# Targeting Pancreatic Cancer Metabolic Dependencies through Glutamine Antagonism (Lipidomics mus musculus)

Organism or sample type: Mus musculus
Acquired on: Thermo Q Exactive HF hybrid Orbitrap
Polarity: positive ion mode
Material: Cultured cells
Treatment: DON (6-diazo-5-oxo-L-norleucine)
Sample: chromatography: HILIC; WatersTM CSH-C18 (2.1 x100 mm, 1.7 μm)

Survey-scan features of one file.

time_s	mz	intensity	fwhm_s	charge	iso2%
1093	728.227	1.4e4	50	-	-
1093	856.656	1.3e4	19	-	-
1094	754.728	1.5e5	5	-	-
1094	876.837	1.4e5	8	1	-
1094	811.715	1.3e5	8	1	-
1094	448.327	1.1e5	120	-	-
1094	561.524	1.1e5	8	1	-
1094	1791.545	1.0e5	4	1	-
1094	509.493	9.9e4	6	1	-
1094	795.755	9.8e4	5	1	-
1094	785.699	8.9e4	5	1	-
1094	902.853	8.0e4	8	1	-
1094	914.816	6.2e4	9	-	-
1094	789.733	4.6e4	8	1	-
1094	763.717	4.5e4	5	-	-
1094	844.775	4.0e4	10	-	-
1094	481.461	3.9e4	5	-	-
1094	815.748	2.9e4	5	-	-
1094	533.493	2.8e4	8	-	-
1094	521.456	2.5e4	5	-	-
1094	389.292	2.2e4	216	-	-
1094	438.379	2.1e4	240	-	-
1094	405.299	1.4e4	14	-	-
1096	618.512	8.1e4	120	-	-
1096	837.730	7.6e4	8	1	-
1096	952.832	7.0e4	9	1	-
1096	916.869	6.5e4	8	1	-
1096	896.806	6.2e4	6	-	-
1096	955.843	3.1e4	8	1	-
1096	993.858	2.4e4	8	1	-
1096	491.413	2.0e4	102	-	-
1096	478.817	1.3e4	8	-	-
1097	975.848	1.2e5	5	1	-
1097	870.791	5.4e4	8	-	-
1097	939.777	4.1e4	5	-	-
1097	928.868	2.3e4	13	1	-
1098	923.817	1.5e5	6	-	-
1098	913.761	9.8e4	5	1	-
1098	978.884	5.0e4	4	-	-
1100	529.439	2.4e4	107	-	-
1100	852.700	1.9e4	29	-	-
1100	864.749	1.6e4	13	-	-
1101	478.389	1.0e5	141	1	-
1101	966.733	8.2e4	6	-	-
1101	577.518	6.0e4	7	-	-
1101	603.534	5.8e4	6	-	-
1101	932.864	5.8e4	6	-	-
1101	992.749	5.6e4	6	-	-
1101	923.746	5.4e4	6	-	-
1101	958.879	4.9e4	6	-	-
1101	506.420	3.7e4	117	1	-
1101	534.327	1.7e4	129	-	-
1101	431.178	1.7e4	61	-	-
1101	533.414	1.3e4	86	-	-
1101	390.183	1.3e4	10	-	-
1102	934.878	1.9e5	6	1	-
1102	794.759	1.6e5	6	1	-
1102	645.557	1.4e5	5	-	-
1102	969.858	1.2e5	8	1	21
1102	899.817	1.2e5	16	1	-
1102	1865.562	1.2e5	6	1	-
1102	384.222	8.9e4	353	1	-
1102	894.847	8.4e4	6	-	-
1102	977.862	7.2e4	7	1	-
1102	490.410	6.2e4	109	-	-
1102	933.787	5.0e4	7	1	-
1102	619.515	3.5e4	96	-	-
1102	434.311	3.4e4	124	-	-
1102	758.484	3.1e4	191	-	-
1102	642.609	3.1e4	6	-	-
1102	768.743	2.4e4	6	-	-
1102	520.311	2.4e4	125	-	-
1102	982.701	2.0e4	52	1	-
1102	356.291	1.9e4	222	-	-
1102	429.430	1.8e4	54	-	-
1102	815.585	1.8e4	61	-	-
1102	535.455	1.8e4	104	-	-
1102	549.471	1.6e4	55	-	-
1102	756.279	1.6e4	51	-	-
1102	666.687	1.5e4	17	-	-
1102	405.347	1.4e4	13	-	-
1102	830.298	1.4e4	24	-	-
1102	602.980	1.4e4	51	-	-
1102	475.414	1.4e4	11	-	-
1102	457.349	1.2e4	45	-	-
1104	936.836	1.3e5	7	1	26
1104	671.573	1.2e5	6	1	-
1104	846.790	1.1e5	8	-	-
1104	915.776	8.9e4	7	1	-
1104	707.644	7.1e4	6	-	-
1104	980.899	6.8e4	8	1	-
1104	994.913	5.0e4	8	-	-
1104	863.746	3.4e4	15	-	-
1104	942.884	2.8e4	15	-	-
1104	502.316	2.7e4	94	-	-
1104	416.214	1.7e4	52	-	-
1104	418.310	1.6e4	47	-	-
1104	516.427	1.4e4	66	-	-
1104	651.210	1.4e4	7	-	-
1105	889.761	7.2e4	7	1	-
1105	954.883	3.5e4	8	-	-
1105	968.899	3.4e4	5	1	-
1105	966.886	3.1e4	11	-	-
1107	872.806	4.7e4	12	-	-
1107	692.634	4.6e4	6	-	-
1107	922.821	2.7e4	5	-	-
1107	393.839	2.2e4	41	-	-
1107	472.436	2.1e4	86	-	-
1107	505.835	1.7e4	73	-	-
1108	1941.580	8.9e4	5	-	-
1108	1939.582	6.6e4	5	-	-
1108	895.772	2.3e4	6	-	-
1108	492.263	1.4e4	45	-	-
1108	442.124	1.3e4	15	-	-
1108	361.234	1.3e4	12	-	-
1109	916.832	1.2e5	8	-	-
1109	957.858	4.7e4	8	1	-
1110	561.524	1.6e5	6	1	-
1110	864.801	1.4e5	9	-	-
1110	589.555	1.4e5	8	1	-
1110	817.764	1.1e5	6	1	-
1110	838.785	7.3e4	8	1	-
1110	549.487	5.3e4	6	-	-
1110	924.723	3.9e4	6	-	-
1110	540.316	3.9e4	221	-	-
1110	575.503	3.6e4	6	-	-
1110	898.822	3.5e4	9	-	-
1110	897.701	2.3e4	26	-	-
1110	848.291	1.7e4	38	-	-
1110	521.118	1.3e4	18	-	-
1112	892.869	1.9e5	5	1	24
1112	509.492	1.6e5	5	1	-
1112	823.786	1.5e5	4	1	-
1112	865.761	1.5e5	8	1	21
1112	930.884	1.1e5	6	1	-
1112	944.900	9.9e4	8	1	-
1112	791.749	7.1e4	5	1	-
1112	843.779	3.9e4	8	1	-
1112	380.279	2.8e4	113	-	-
1112	500.322	2.7e4	245	-	-
1112	898.705	2.6e4	10	-	-
1112	924.837	2.3e4	6	-	-
1112	389.373	2.3e4	117	-	-
1112	408.310	1.8e4	117	-	-
1112	978.837	1.7e4	8	-	-
1112	372.100	1.7e4	12	-	-
1112	783.614	1.5e4	36	-	-
1112	615.411	1.5e4	36	-	-
1113	927.848	1.2e5	14	1	-
1113	537.524	8.9e4	6	1	-
1113	956.898	2.3e4	17	1	-
1113	587.539	1.8e4	5	-	-
1113	466.095	1.5e4	10	-	-
1113	463.345	1.3e4	15	-	-
1114	1983.548	1.4e5	5	1	-
1114	936.837	1.1e5	5	1	-
1114	977.864	5.8e4	5	-	-
1114	891.777	3.8e4	17	1	-
1116	941.793	2.3e4	8	-	-
1116	760.863	2.0e4	5	-	-
1116	355.264	1.4e4	14	-	-
1117	971.875	1.7e5	6	1	25
1117	909.788	1.5e5	6	1	-
1117	935.803	8.3e4	6	1	-
1117	988.926	6.2e4	6	1	-
1117	974.911	5.9e4	6	1	-
1117	1000.926	2.8e4	5	-	-
1117	1014.942	2.2e4	5	-	-
1117	456.140	1.5e4	17	-	-
1117	498.085	1.4e4	32	-	-
1117	395.836	1.4e4	36	-	-
1118	912.837	1.9e5	10	1	-
1118	874.822	9.4e4	10	-	-
1118	953.864	8.5e4	9	1	-
1118	883.772	7.9e4	5	1	-
1118	956.864	5.9e4	9	-	-
1118	948.895	4.8e4	5	-	-
1118	462.342	4.6e4	103	-	-
1118	962.910	3.9e4	6	-	-
1118	917.793	3.0e4	9	1	-
1118	997.891	1.7e4	5	-	-
1118	982.916	1.6e4	9	-	-
1119	893.828	8.2e4	5	1	-
1119	853.762	4.1e4	6	-	-
1119	549.524	3.5e4	5	-	-
1119	970.915	1.8e4	10	-	-
1119	943.808	1.8e4	6	-	-
1119	523.508	1.6e4	5	-	-
1119	936.894	1.4e4	8	-	-
1121	938.853	1.0e5	9	1	-
1121	979.878	3.9e4	9	1	-
1121	796.775	3.6e4	6	-	-
1121	934.879	1.7e4	5	-	-
1122	765.609	7.7e4	6	1	-
1122	892.745	5.0e4	62	-	-
1122	504.425	2.9e4	84	-	-
1122	696.607	2.6e4	5	-	-
1122	455.311	1.9e4	42	-	-
1122	403.425	1.8e4	52	-	-
1122	1224.926	1.5e4	45	-	-
1122	894.749	1.5e4	26	-	-
1122	405.246	1.4e4	22	-	-
1122	359.315	1.4e4	37	-	-
1122	375.358	1.3e4	26	-	-
1122	432.280	1.3e4	32	-	-
1122	614.179	1.3e4	29	-	-
1123	674.671	1.3e5	5	-	-
1123	492.404	8.3e4	107	1	-
1123	758.567	4.7e4	7	-	-
1123	900.837	4.3e4	8	-	-
1123	548.467	3.9e4	77	-	-
1123	412.280	3.8e4	21	-	-
1123	504.353	3.7e4	102	-	-
1123	754.281	3.6e4	65	1	-
1123	458.420	3.2e4	106	1	-
1123	944.863	3.1e4	7	-	-
1123	828.300	2.9e4	81	1	-
1123	866.815	2.3e4	7	1	-
1123	470.420	2.0e4	219	-	-
1123	468.316	1.7e4	33	-	-
1123	529.392	1.6e4	120	-	-
1123	377.212	1.5e4	35	-	-
1123	651.211	1.5e4	24	-	-
1123	581.343	1.4e4	35	-	-
1123	738.426	1.3e4	27	-	-
1123	537.380	1.2e4	12	-	-
1125	632.528	9.1e4	109	1	-
1125	972.931	7.1e4	7	1	26
1125	490.337	6.1e4	118	-	-
1125	918.848	5.8e4	7	-	-
1125	415.211	5.3e4	231	-	-
1125	394.295	3.5e4	96	-	-
1125	892.831	3.4e4	8	-	-
1125	449.330	2.9e4	90	-	-
1125	871.810	2.5e4	7	-	-
1125	759.487	1.3e4	41	-	-
1125	414.231	1.3e4	34	-	-
1125	627.234	1.3e4	45	-	-
1126	893.792	1.1e5	11	1	-
1126	845.795	9.6e4	7	-	-
1126	355.149	8.0e4	173	1	-
1126	958.915	7.5e4	7	1	-
1126	603.534	2.9e4	8	-	-
1126	576.975	1.9e4	92	-	-
1126	1024.748	1.8e4	65	1	-
1127	537.524	1.8e5	7	1	-
1127	906.884	1.8e5	5	1	18
1127	920.900	1.6e5	5	1	-
1127	819.780	6.7e4	5	-	-
1127	577.519	3.9e4	7	-	-
1127	952.754	3.5e4	5	-	-
1127	369.238	3.2e4	84	-	-
1127	591.572	3.1e4	5	-	-
1127	965.782	2.5e4	19	-	-
1127	551.503	2.3e4	8	-	-
1129	851.818	1.1e5	5	1	-
1129	961.829	4.6e4	38	-	-
1129	534.451	4.4e4	115	-	-
1129	418.145	1.6e4	32	-	-
1129	526.359	1.3e4	17	-	-
1129	466.095	1.3e4	13	-	-
1130	914.853	1.0e5	11	1	-
1130	381.297	6.5e4	173	1	-
1130	955.880	3.9e4	11	1	-
1130	357.147	3.6e4	109	-	-
1130	964.868	1.8e4	13	-	-
1130	919.809	1.7e4	9	-	-
1130	478.817	1.7e4	36	-	-
1130	920.813	1.6e4	7	-	-
1130	451.798	1.3e4	14	-	-
1131	958.880	1.2e5	8	1	24
1131	1074.913	3.6e4	36	-	-
1131	440.126	3.5e4	120	-	-
1131	999.906	3.1e4	5	1	-
1131	963.835	2.6e4	7	-	-
1131	985.898	2.2e4	9	-	-
1131	399.290	2.1e4	85	-	-
1131	984.896	1.9e4	7	-	-
1133	932.864	1.8e5	7	1	22
1133	353.266	4.9e4	168	-	-
1133	973.891	4.8e4	5	1	-
1133	940.869	3.2e4	10	1	-
1133	937.819	2.9e4	5	1	-
1133	911.804	2.0e4	5	-	-
1133	1076.916	1.5e4	29	-	-
1134	880.833	1.5e5	5	1	-
1134	906.848	1.4e5	7	1	25
1134	876.838	1.1e5	8	-	-
1134	850.822	9.2e4	8	-	-
1134	960.826	6.2e4	50	-	-
1134	947.876	3.7e4	5	1	-
1134	921.860	3.7e4	4	-	-
1134	902.854	3.2e4	8	-	-
1134	881.795	1.9e4	5	1	-
1134	943.883	1.8e4	13	-	-
1134	577.555	1.3e4	7	-	-
1135	371.162	4.7e4	87	-	-
1135	420.858	2.2e4	17	-	-
1135	824.806	1.8e4	7	-	-
1135	855.777	1.7e4	7	-	-
1135	1092.923	1.7e4	42	1	-
1135	966.884	1.4e4	7	-	-
1135	1079.868	1.3e4	14	1	-
1137	408.137	3.1e4	19	-	-
1137	442.125	1.6e4	14	-	-
1137	1225.929	1.5e4	31	1	-
1137	470.156	1.2e4	13	-	-
1138	1166.825	4.9e4	5	2	-
1138	385.178	3.2e4	94	1	-
1138	1075.915	2.9e4	30	-	-
1138	1032.865	2.7e4	43	1	-
1139	916.870	1.2e5	7	1	25
1139	376.209	5.7e4	120	-	-
1139	966.784	2.0e4	51	-	-
1139	362.899	2.0e4	54	-	-
1139	962.829	1.8e4	54	-	-
1139	355.264	1.7e4	20	-	-
1139	456.140	1.6e4	16	-	-
1139	894.848	1.5e4	7	1	-
1139	946.880	1.5e4	5	-	-
1139	920.864	1.4e4	4	-	-
1140	931.881	1.4e5	5	1	21
1140	905.865	9.3e4	5	1	-
1140	895.810	7.2e4	5	1	22
1140	957.896	4.5e4	7	1	-
1140	591.572	4.5e4	5	1	-
1140	869.794	3.7e4	7	-	-
1140	921.825	2.7e4	5	1	-
1140	360.362	2.5e4	5	-	-
1140	942.885	2.5e4	7	-	-
1140	873.828	1.3e4	4	-	-
1142	555.890	1.0e5	5	-	-
1142	369.352	6.3e4	9	1	-
1142	974.949	5.9e4	7	1	30
1142	960.933	5.6e4	7	1	-
1142	934.917	4.6e4	7	1	-
1142	948.933	4.6e4	5	1	-
1142	696.666	3.4e4	8	1	-
1142	578.906	3.2e4	5	-	-
1142	553.895	2.1e4	7	-	-
1142	537.952	1.9e4	4	-	-
1142	986.948	1.7e4	7	1	-
1142	1000.964	1.6e4	7	1	-
1143	478.866	7.4e4	4	-	-
1144	944.903	1.3e4	7	1	-
1146	1202.837	7.6e4	9	2	-
1146	918.887	4.5e4	7	1	22
1146	1202.337	3.2e4	9	-	-
1146	893.875	2.0e4	7	1	-
1146	724.698	1.5e4	7	1	-
1147	406.281	5.4e4	11	1	-
1147	356.244	5.3e4	7	1	-
1147	355.260	5.1e4	5	-	-
1147	361.270	4.9e4	4	-	-
1147	373.270	4.7e4	4	-	-
1147	357.275	4.4e4	4	-	-
1147	359.255	4.4e4	5	-	-
1147	375.286	4.1e4	4	-	-
1147	399.286	3.3e4	5	-	-
1147	371.255	3.2e4	5	-	-
1147	353.244	3.2e4	5	1	-
1147	356.255	3.1e4	5	-	-
1147	370.271	3.1e4	4	-	-
1147	436.343	3.0e4	9	1	-
1147	397.271	3.0e4	5	-	-
1147	385.270	3.0e4	5	-	-
1147	357.239	2.8e4	5	-	-
1147	368.255	2.8e4	4	-	-
1147	354.240	2.5e4	5	-	-
1147	382.271	2.4e4	7	-	-
1147	448.292	2.3e4	9	-	-
1147	367.260	2.1e4	5	-	-
1147	352.260	2.1e4	5	-	-
1147	370.260	1.7e4	4	-	-
1147	403.281	1.6e4	5	-	-
1147	362.254	1.6e4	5	-	-
1147	448.364	1.4e4	11	-	-
1147	360.250	1.4e4	5	-	-
1147	380.256	1.4e4	8	-	-
1147	384.250	1.3e4	5	-	-
1147	382.260	1.3e4	5	-	-
1149	593.907	6.4e4	7	-	-
1149	352.249	2.0e4	9	-	-
1150	550.912	1.1e5	7	1	35
1150	593.943	7.7e4	7	1	-
1150	536.898	4.7e4	7	-	-
1150	492.883	3.5e4	7	-	-
1150	480.867	3.2e4	7	-	-
1150	579.891	2.4e4	4	-	-
1150	474.871	2.2e4	5	-	-
1150	548.918	1.7e4	8	-	-
1150	547.902	1.7e4	7	-	-
1150	564.929	1.5e4	4	-	-
1150	610.934	1.4e4	5	-	-
1150	591.949	1.3e4	7	-	-
1150	529.890	1.2e4	7	-	-
1151	519.870	7.9e4	8	1	39
1151	432.883	6.5e4	13	1	-
1151	531.891	5.0e4	8	1	-
1151	551.896	4.4e4	8	1	70
